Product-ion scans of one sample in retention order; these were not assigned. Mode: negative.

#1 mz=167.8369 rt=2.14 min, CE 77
mass: [167.8371, 132.8681]
relInt: [148, 999]

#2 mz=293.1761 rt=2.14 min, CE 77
mass: [274.8814, 236.1055, 221.1550, 220.1474, 194.9743, 192.1159, 106.0413]
relInt: [91, 632, 999, 533, 82, 88, 103]

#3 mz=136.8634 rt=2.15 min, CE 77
mass: [136.8631, 92.9772, 66.0222, 59.0139, 46.9865]
relInt: [999, 21, 7, 31, 7]

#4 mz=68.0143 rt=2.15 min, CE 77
mass: [68.0143, 50.0037]
relInt: [999, 606]

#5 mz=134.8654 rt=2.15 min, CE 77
mass: [134.8656, 92.0256]
relInt: [999, 8]

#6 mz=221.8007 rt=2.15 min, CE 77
mass: [221.8013, 123.9023]
relInt: [121, 999]

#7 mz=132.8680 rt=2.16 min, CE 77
mass: [132.8681, 65.0149]
relInt: [999, 12]

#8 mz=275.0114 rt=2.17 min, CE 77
mass: [134.1725, 106.0412, 88.8522, 64.0194, 56.6697]
relInt: [184, 999, 175, 173, 150]

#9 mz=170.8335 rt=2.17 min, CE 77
mass: [170.8338, 144.0578, 130.0420, 106.9953, 89.0144, 65.0148, 56.9583, 43.9067]
relInt: [999, 363, 184, 158, 174, 322, 170, 137]

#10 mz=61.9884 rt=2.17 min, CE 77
mass: [61.9885, 45.9936]
relInt: [999, 67]

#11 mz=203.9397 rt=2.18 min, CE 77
mass: [203.9397, 125.9005, 106.0413]
relInt: [113, 54, 999]

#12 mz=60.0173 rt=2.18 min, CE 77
mass: [60.0173, 59.9854]
relInt: [999, 8]

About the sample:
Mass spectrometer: Thermo Orbitrap Exploris 240
Preparation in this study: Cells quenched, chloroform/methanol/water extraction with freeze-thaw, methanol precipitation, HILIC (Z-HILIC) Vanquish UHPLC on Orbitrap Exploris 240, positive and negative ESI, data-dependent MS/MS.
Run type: pooled QC
Sample: material: Bacterial cells
Title: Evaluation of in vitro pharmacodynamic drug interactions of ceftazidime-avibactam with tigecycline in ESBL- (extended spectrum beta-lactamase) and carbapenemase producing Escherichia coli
